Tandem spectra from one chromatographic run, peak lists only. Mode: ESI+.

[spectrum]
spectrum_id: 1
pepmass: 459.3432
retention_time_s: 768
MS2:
165.0889  1.00
177.0918  0.14
205.1205  0.13
164.0884  0.11
108.0493  0.10
248.1475  0.10
443.3462  0.10
137.0918  0.09
179.1105  0.09
175.1119  0.09
97.0723  0.09
413.3537  0.09
419.0967  0.08
175.1898  0.08
418.2604  0.08
109.1140  0.08
421.3026  0.08
371.4211  0.08

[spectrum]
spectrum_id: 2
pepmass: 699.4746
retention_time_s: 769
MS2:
699.4708  1.00
117.0918  0.16
389.2483  0.16
313.1964  0.09
175.1307  0.09
561.3593  0.08
371.2458  0.08
447.3240  0.08
331.2148  0.07
697.4685  0.07
447.2888  0.06
234.1688  0.06
134.9483  0.06
505.3143  0.06
283.2652  0.06
474.2899  0.06
172.1016  0.06
425.7615  0.06

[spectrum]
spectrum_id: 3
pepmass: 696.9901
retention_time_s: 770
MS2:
186.1215  1.00
175.1309  0.73
389.2448  0.70
505.3300  0.57
447.2839  0.43
563.3549  0.42
331.2099  0.40
621.4163  0.40
313.1862  0.36
564.3720  0.35
233.1681  0.34
677.4355  0.34
215.1412  0.34
367.2610  0.32
679.4602  0.31
244.1681  0.28
390.2536  0.27
201.0527  0.27

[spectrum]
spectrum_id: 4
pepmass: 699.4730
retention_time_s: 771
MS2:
699.4708  1.00
447.2939  0.07
389.2487  0.07
621.4035  0.07
215.1470  0.06
563.3660  0.05
233.1694  0.05
186.1223  0.05
117.0913  0.05
157.0988  0.04
175.1299  0.04
157.1199  0.04
505.3224  0.04
234.1840  0.04
506.3319  0.03
349.2611  0.03
181.0497  0.03
448.2815  0.03

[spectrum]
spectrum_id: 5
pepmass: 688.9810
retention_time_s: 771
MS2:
563.3765  1.00
117.0899  0.68
505.3359  0.66
331.2078  0.54
233.1695  0.51
175.1323  0.49
447.2852  0.44
679.4406  0.43
389.2463  0.37
390.2565  0.36
313.1945  0.34
622.4242  0.32
680.4510  0.31
503.3073  0.29
387.2382  0.29
186.1245  0.26
621.4048  0.26
118.0937  0.24

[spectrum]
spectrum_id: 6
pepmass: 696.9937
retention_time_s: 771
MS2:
117.0891  1.00
175.1311  0.91
389.2486  0.85
215.1412  0.81
563.3721  0.78
447.2841  0.68
313.1951  0.60
621.4151  0.52
233.1716  0.51
505.3350  0.45
331.2125  0.43
255.1465  0.43
448.2950  0.41
157.1015  0.41
693.6003  0.38
390.2422  0.38
357.2744  0.33
320.2589  0.30

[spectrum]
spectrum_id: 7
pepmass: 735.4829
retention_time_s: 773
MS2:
735.4899  1.00
699.4640  0.35
699.9679  0.32
700.9799  0.15
700.4833  0.14
175.1353  0.13
186.1167  0.12
117.0911  0.11
561.3541  0.09
389.2453  0.09
447.3038  0.09
166.9874  0.09
259.1573  0.09
563.3671  0.09
389.2759  0.08
733.4898  0.08
732.0085  0.08
176.1355  0.08

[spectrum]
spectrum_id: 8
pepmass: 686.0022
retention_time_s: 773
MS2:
389.2452  1.00
447.2848  0.95
313.1996  0.73
505.3333  0.69
175.1305  0.59
679.4531  0.50
563.3688  0.41
621.4072  0.40
448.2920  0.38
233.1717  0.36
117.0896  0.35
186.1145  0.33
371.2383  0.30
506.3370  0.28
291.2071  0.26
108.0838  0.24
215.1528  0.24
561.3607  0.23

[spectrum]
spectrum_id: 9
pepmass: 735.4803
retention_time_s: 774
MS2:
735.4822  1.00
699.4761  0.56
699.9769  0.47
186.1127  0.20
157.1001  0.18
389.2503  0.17
447.2845  0.14
131.0741  0.14
117.0890  0.13
700.4666  0.12
284.8098  0.12
278.1386  0.12
462.2698  0.12
563.3742  0.12
700.6381  0.11
605.6495  0.11
203.2088  0.11
260.1437  0.11

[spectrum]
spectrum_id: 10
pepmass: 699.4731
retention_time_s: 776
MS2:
699.4736  1.00
505.3319  0.07
389.2521  0.06
447.2888  0.05
621.4200  0.04
313.1938  0.04
563.3761  0.04
445.2711  0.03
679.4528  0.03
564.3690  0.03
331.2062  0.03
186.1224  0.03
255.1539  0.03
233.1721  0.03
561.3463  0.03
371.2377  0.02
177.1129  0.02
448.2905  0.02

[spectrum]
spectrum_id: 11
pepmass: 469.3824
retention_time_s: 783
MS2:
469.3808  1.00
117.0626  0.07
135.0775  0.06
233.0354  0.06
238.9101  0.06
100.9706  0.06
231.0551  0.06
175.0002  0.06
302.8371  0.06
403.8571  0.06
403.7852  0.06
303.0897  0.06
95.0888  0.05
190.9928  0.05
315.1638  0.05
432.0223  0.05
199.0676  0.05
214.9457  0.05

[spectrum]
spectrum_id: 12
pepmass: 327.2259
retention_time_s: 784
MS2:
327.2279  1.00
255.9099  0.19
253.9105  0.15
325.2082  0.13
251.9045  0.13
210.8868  0.12
131.0013  0.10
157.9783  0.10
115.9640  0.10
204.8676  0.10
217.0315  0.10
148.0098  0.10
325.2616  0.10
165.1635  0.09
204.9950  0.09
234.2447  0.09
235.2558  0.09
263.9067  0.09

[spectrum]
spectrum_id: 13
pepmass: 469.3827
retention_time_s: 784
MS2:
469.3832  1.00
107.9852  0.12
121.0946  0.10
333.1346  0.09
156.9979  0.09
340.7823  0.09
162.8952  0.08
414.7834  0.08
113.0036  0.08
178.9163  0.08
287.1534  0.08
285.2344  0.08
184.8891  0.08
201.1492  0.08
255.7382  0.08
267.1083  0.08
401.0857  0.08
466.5123  0.08

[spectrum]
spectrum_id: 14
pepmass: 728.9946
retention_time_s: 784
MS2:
728.9928  1.00
447.3006  0.23
389.2496  0.21
115.0745  0.17
255.1580  0.15
186.1326  0.13
679.4420  0.13
725.4473  0.12
621.4262  0.12
725.6386  0.12
186.1142  0.12
241.1799  0.12
725.8389  0.12
571.3349  0.12
117.9935  0.11
379.1530  0.11
117.0930  0.11
597.6973  0.11

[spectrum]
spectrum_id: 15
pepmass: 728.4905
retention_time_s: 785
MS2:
728.4887  1.00
505.3389  0.11
389.2529  0.10
725.8147  0.09
725.5003  0.09
331.2112  0.08
621.4164  0.08
215.1417  0.07
313.2016  0.06
563.3610  0.06
175.1320  0.06
233.1770  0.05
230.1555  0.05
447.2905  0.05
722.0657  0.05
390.2473  0.05
273.2110  0.04
698.4401  0.04

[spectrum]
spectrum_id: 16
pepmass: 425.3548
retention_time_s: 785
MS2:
425.3566  1.00
174.9912  0.17
189.0067  0.16
116.9798  0.16
176.9943  0.16
130.9980  0.12
185.0040  0.11
341.1931  0.11
158.9888  0.11
199.0145  0.11
263.8919  0.11
190.9981  0.10
170.9910  0.09
203.0199  0.09
192.0849  0.09
190.8994  0.09
175.0422  0.08
178.9959  0.08

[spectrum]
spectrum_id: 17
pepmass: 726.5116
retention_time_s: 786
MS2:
175.1297  1.00
389.2481  0.85
621.4086  0.83
563.3701  0.82
505.3293  0.71
448.2867  0.68
117.0901  0.67
447.2924  0.65
186.1221  0.62
115.0720  0.48
503.3205  0.47
233.1721  0.44
255.1588  0.42
679.4572  0.39
387.2368  0.39
331.2135  0.37
561.3527  0.36
322.2179  0.35

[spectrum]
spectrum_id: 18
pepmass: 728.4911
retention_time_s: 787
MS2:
728.4915  1.00
447.2902  0.10
117.0894  0.08
505.3303  0.07
725.8256  0.07
313.1996  0.07
389.2454  0.06
563.3746  0.05
175.1337  0.04
725.4871  0.04
679.4591  0.04
726.1545  0.04
331.2042  0.04
661.4322  0.03
157.1013  0.03
215.1378  0.03
207.0920  0.03
448.2889  0.03

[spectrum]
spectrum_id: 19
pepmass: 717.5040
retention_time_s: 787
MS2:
117.0899  1.00
447.2894  0.98
505.3297  0.76
563.3723  0.69
175.1313  0.62
233.1712  0.57
621.4103  0.55
157.1059  0.46
389.2479  0.45
186.1216  0.39
679.4471  0.35
331.2066  0.32
390.2430  0.31
99.0820  0.31
506.3329  0.30
448.2881  0.26
622.4246  0.24
176.1330  0.24

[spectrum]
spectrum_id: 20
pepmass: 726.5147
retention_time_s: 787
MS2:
505.3293  1.00
157.0996  0.95
233.1737  0.91
175.1323  0.86
447.2899  0.81
621.4104  0.73
389.2469  0.59
117.0897  0.58
186.1235  0.56
679.4561  0.50
563.3660  0.47
313.1937  0.39
448.2928  0.37
371.2389  0.34
622.4290  0.33
387.2303  0.32
429.2897  0.30
331.2091  0.28

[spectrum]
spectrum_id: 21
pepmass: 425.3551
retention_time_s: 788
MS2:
425.3564  1.00
158.9888  0.24
170.9897  0.21
174.9889  0.20
165.0891  0.17
159.0117  0.15
115.9618  0.15
189.0028  0.14
247.0806  0.14
186.9711  0.13
237.1619  0.13
184.9863  0.13
339.1771  0.12
118.9690  0.12
185.0376  0.12
116.9701  0.12
176.9862  0.11
195.0652  0.11

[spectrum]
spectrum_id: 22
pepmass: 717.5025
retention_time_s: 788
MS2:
447.2899  1.00
389.2468  0.80
175.1321  0.78
505.3347  0.59
117.0905  0.55
563.3707  0.53
621.4109  0.46
331.2083  0.41
233.1733  0.40
390.2465  0.35
448.2899  0.32
157.1024  0.31
157.1230  0.27
679.4553  0.25
313.1945  0.25
680.4602  0.24
186.1210  0.23
564.3704  0.23

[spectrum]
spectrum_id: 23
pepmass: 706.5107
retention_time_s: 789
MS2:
175.1302  1.00
233.1712  0.75
117.0893  0.72
108.0846  0.66
115.0747  0.60
99.0793  0.37
157.1213  0.37
166.1272  0.29
309.2289  0.22
234.1819  0.21
687.4835  0.20
155.1024  0.18
158.1316  0.18
483.3333  0.17
685.5568  0.17
195.1439  0.17
367.3025  0.17
367.2669  0.17

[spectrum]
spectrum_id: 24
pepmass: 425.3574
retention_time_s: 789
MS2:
425.3594  1.00
165.0884  0.45
174.9895  0.33
189.0020  0.31
185.0060  0.28
176.9823  0.24
341.1855  0.24
191.0221  0.23
207.0871  0.21
155.0117  0.20
157.0110  0.20
158.9945  0.18
173.0004  0.18
183.0523  0.17
213.0368  0.17
135.1098  0.14
199.0239  0.14
177.9851  0.13

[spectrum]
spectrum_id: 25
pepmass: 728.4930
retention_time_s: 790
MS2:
728.4929  1.00
447.2892  0.07
505.3322  0.06
389.2492  0.05
117.0911  0.04
621.4155  0.04
175.1309  0.03
157.1021  0.03
563.3698  0.03
186.1244  0.03
679.4545  0.03
313.1957  0.03
564.3788  0.02
725.8315  0.02
331.2031  0.02
233.1741  0.02
291.2110  0.02
371.2374  0.02

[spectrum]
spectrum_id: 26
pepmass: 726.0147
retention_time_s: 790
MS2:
389.2505  1.00
447.2882  0.96
563.3684  0.89
186.1219  0.82
117.0900  0.75
505.3273  0.71
175.1305  0.71
679.4575  0.71
621.4156  0.56
331.2093  0.52
313.1930  0.50
233.1692  0.49
157.1013  0.49
448.2869  0.45
622.4162  0.44
115.0741  0.40
564.3751  0.36
390.2534  0.35

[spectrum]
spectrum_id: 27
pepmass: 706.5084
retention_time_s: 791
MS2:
117.0900  1.00
108.0848  0.57
137.1045  0.53
157.1228  0.50
233.1704  0.47
175.1324  0.47
115.0766  0.27
367.2628  0.17
347.2041  0.17
176.1322  0.15
97.0633  0.15
252.1793  0.14
368.2643  0.13
99.0788  0.13
291.2220  0.13
484.3650  0.13
193.1456  0.11
332.6882  0.11

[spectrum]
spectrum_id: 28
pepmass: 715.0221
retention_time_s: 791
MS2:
447.2883  1.00
175.1311  0.91
389.2480  0.85
117.0896  0.76
505.3283  0.69
679.4483  0.61
563.3726  0.59
621.4092  0.59
313.1948  0.39
233.1710  0.39
157.1198  0.37
331.2036  0.36
371.2395  0.34
186.1231  0.32
390.2505  0.28
448.2912  0.26
255.1530  0.23
677.4396  0.22

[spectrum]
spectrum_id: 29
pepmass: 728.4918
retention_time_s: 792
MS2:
728.4911  1.00
389.2455  0.07
505.3259  0.06
447.2864  0.05
679.4521  0.04
621.4127  0.04
563.3649  0.04
186.1198  0.03
175.1311  0.03
117.0904  0.03
448.2879  0.03
331.2060  0.02
233.1739  0.02
725.4902  0.02
313.1942  0.02
390.2477  0.02
680.4620  0.02
622.4098  0.02

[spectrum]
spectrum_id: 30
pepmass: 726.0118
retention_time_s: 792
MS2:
505.3286  1.00
447.2889  0.92
621.4075  0.83
175.1307  0.78
389.2449  0.72
233.1714  0.66
117.0896  0.66
563.3704  0.63
186.1222  0.54
506.3374  0.53
157.1016  0.52
679.4555  0.49
331.2093  0.40
313.1907  0.29
564.3770  0.29
561.3509  0.28
371.2340  0.24
680.4564  0.23

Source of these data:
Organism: Homo sapiens
MS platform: maXis
Study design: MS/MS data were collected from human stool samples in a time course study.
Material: stool
Method: maXis instrument, MS/MS
Dataset: Human Stool Study from Human Stool
Tags: Human, Time Course, Stool
